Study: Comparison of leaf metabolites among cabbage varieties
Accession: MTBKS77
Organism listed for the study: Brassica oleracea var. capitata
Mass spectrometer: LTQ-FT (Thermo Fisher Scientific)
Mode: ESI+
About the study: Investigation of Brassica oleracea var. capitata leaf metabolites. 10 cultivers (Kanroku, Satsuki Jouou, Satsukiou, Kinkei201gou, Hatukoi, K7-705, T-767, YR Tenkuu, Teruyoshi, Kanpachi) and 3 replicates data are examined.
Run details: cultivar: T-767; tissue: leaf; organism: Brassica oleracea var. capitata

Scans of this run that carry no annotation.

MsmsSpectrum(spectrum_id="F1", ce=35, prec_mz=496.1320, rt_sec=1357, mz_array=[367.0357,237.9999,221.0276], intensity_array=[999,72,127])

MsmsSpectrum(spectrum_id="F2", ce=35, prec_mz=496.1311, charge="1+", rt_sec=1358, mz_array=[367.0348,238.0461,220.9985], intensity_array=[999,76,132])

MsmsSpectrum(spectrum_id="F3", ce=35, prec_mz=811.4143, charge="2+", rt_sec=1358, mz_array=[1222.5485,1165.5353,1164.5267,1066.4875,1065.4722,794.0468,788.5615,787.8255,736.9856,736.3231,722.6937,681.0065,680.1720,666.2484], intensity_array=[75,156,137,71,80,80,200,66,999,318,114,168,489,153])

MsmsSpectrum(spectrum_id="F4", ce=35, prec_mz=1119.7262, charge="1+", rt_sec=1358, mz_array=[1101.5354,1055.4298,1040.5546,986.3740,938.0216,937.0496,863.5242,809.5643,777.2813,751.1840,737.2126,668.4192,650.4974,583.4432], intensity_array=[152,483,999,694,196,329,605,292,295,196,878,330,190,151])

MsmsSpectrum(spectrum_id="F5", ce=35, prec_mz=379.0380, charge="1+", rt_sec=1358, mz_array=[310.9789,310.0002], intensity_array=[999,339])

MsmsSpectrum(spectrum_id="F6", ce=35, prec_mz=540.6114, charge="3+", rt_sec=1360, mz_array=[1509.2596,736.6085,663.4063,530.4843,522.9913,516.9738,497.5159,480.1625,427.1189,390.0550,381.2089,312.9510,295.9675,235.3691], intensity_array=[142,225,152,999,205,123,168,130,319,170,128,157,119,132])

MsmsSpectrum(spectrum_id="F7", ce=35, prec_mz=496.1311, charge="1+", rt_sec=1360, mz_array=[367.0331,237.9588,221.0261], intensity_array=[999,83,119])

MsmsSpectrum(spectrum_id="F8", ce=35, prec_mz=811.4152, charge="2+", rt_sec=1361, mz_array=[1222.4774,1166.5996,1165.5382,1164.5674,1066.5627,1065.4258,793.9415,788.3585,737.4708,736.6991,723.1389,680.4630,679.7902,666.2254], intensity_array=[87,58,205,92,60,57,82,239,292,999,105,446,179,150])

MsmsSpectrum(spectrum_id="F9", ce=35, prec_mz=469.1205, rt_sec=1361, mz_array=[393.9948,340.0119,265.1223,211.0720], intensity_array=[27,999,38,43])

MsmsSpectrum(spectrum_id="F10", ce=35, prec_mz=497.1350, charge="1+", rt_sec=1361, mz_array=[368.0920,367.0995,239.0443,237.9899,222.0974,221.0586], intensity_array=[999,675,48,89,77,135])

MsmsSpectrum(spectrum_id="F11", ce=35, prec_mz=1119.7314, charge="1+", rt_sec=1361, mz_array=[1055.2864,1008.8044,963.0586,957.3551,920.6858,909.5729,893.1581,871.4517,761.2722,692.0403,662.4533,398.0145], intensity_array=[561,424,372,811,285,795,999,286,272,465,326,603])

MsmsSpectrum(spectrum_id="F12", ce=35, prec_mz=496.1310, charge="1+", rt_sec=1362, mz_array=[367.0750,237.9226,221.0020], intensity_array=[999,76,118])
